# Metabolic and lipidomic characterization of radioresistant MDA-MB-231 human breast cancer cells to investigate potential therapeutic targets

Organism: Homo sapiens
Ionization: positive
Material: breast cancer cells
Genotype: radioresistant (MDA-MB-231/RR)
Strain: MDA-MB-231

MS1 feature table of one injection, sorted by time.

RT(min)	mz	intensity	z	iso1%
1.89	905.4	2.8e4	-	-
1.89	1168.3	2.3e4	-	-
1.89	831.6	2.2e4	-	-
1.89	1035.6	2.1e4	-	-
1.89	824.9	2.0e4	-	-
1.89	643.5	1.6e4	-	-
1.89	730.5	2.0e4	-	-
1.89	826.3	1.8e4	-	-
1.89	631.0	1.7e4	-	-
1.90	508.6	2.6e4	-	-
1.90	703.6	2.3e4	-	-
1.90	817.9	2.5e4	-	-
1.90	718.5	2.5e4	-	-
1.90	1034.2	2.0e4	-	-
1.90	1101.1	1.8e4	1	66
1.90	1169.4	1.8e4	-	-
1.90	590.8	1.8e4	-	-
1.90	1071.9	1.7e4	-	-
1.90	684.2	2.2e4	-	-
1.90	608.2	2.1e4	-	-
1.90	851.4	2.1e4	-	-
1.90	752.4	2.0e4	-	-
1.90	586.0	1.8e4	-	-
1.90	876.6	1.6e4	-	-
1.91	792.4	2.3e4	-	-
1.91	562.7	2.2e4	-	-
1.91	1038.2	1.7e4	1	67
1.91	1027.9	1.6e4	-	-
1.91	895.3	2.0e4	-	-
1.91	986.2	2.0e4	-	-
1.91	629.0	1.9e4	-	-
1.91	795.9	1.7e4	-	-
1.91	532.4	2.2e4	-	-
1.91	896.7	2.2e4	-	-
1.91	504.6	1.8e4	-	-
1.91	756.6	1.8e4	-	-
1.91	586.1	1.8e4	-	-
1.91	578.9	3.2e4	1	44
1.91	762.7	2.8e4	-	-
1.91	606.9	2.4e4	-	-
1.92	815.9	2.4e4	-	-
1.92	832.6	2.2e4	-	-
1.92	831.0	1.7e4	-	-
1.92	782.5	3.2e4	-	-
1.92	820.6	2.6e4	-	-
1.92	614.3	2.3e4	-	-
1.92	923.7	1.7e4	-	-
1.92	848.7	1.7e4	-	-
1.92	970.2	1.6e4	-	-
1.92	613.2	2.1e4	-	-
1.92	1027.0	2.0e4	1	62
1.92	615.3	1.9e4	-	-
1.92	1033.4	1.9e4	-	-
1.92	896.9	1.7e4	-	-
1.92	1043.1	1.6e4	-	-
1.92	799.2	2.7e4	-	-
1.92	985.6	2.3e4	1	77
1.92	575.4	2.0e4	-	-
1.92	591.9	1.9e4	-	-
1.92	762.9	2.2e4	-	-
1.92	835.8	1.7e4	-	-
1.92	623.0	1.6e4	-	-
1.92	1041.2	1.6e4	-	-
1.93	1033.1	2.2e4	-	-
1.93	810.1	2.0e4	-	-
1.93	795.7	1.9e4	-	-
1.93	905.8	1.9e4	-	-
1.93	611.1	3.3e4	-	-
1.93	1035.5	2.0e4	-	-
1.93	836.6	1.8e4	1	79
1.93	841.6	1.8e4	-	-
1.93	813.5	1.8e4	-	-
1.93	817.3	2.6e4	-	-
1.93	1036.2	2.3e4	-	-
1.93	1031.3	2.0e4	-	-
1.93	642.8	1.9e4	-	-
1.93	744.7	1.8e4	-	-
1.93	902.5	1.7e4	-	-
1.93	598.8	1.7e4	-	-
1.93	622.7	1.9e4	-	-
1.93	830.3	1.7e4	-	-
1.93	840.1	1.7e4	-	-
1.93	808.5	2.7e4	-	-
1.93	806.5	2.2e4	-	-
1.93	944.1	1.9e4	1	65
1.93	986.7	1.7e4	-	-
1.93	640.6	1.7e4	-	-
1.93	1038.5	1.7e4	1	89
1.94	704.5	2.4e4	1	67
1.94	585.4	2.3e4	-	-
1.94	821.2	2.2e4	-	-
1.94	834.8	2.2e4	-	-
1.94	522.6	1.9e4	-	-
1.94	576.7	2.9e4	-	-
1.94	577.2	2.5e4	-	-
1.94	796.1	1.9e4	-	-
1.94	781.2	1.7e4	-	-
1.94	986.5	2.6e4	1	53
1.94	745.5	2.1e4	-	-
1.94	824.3	1.9e4	-	-
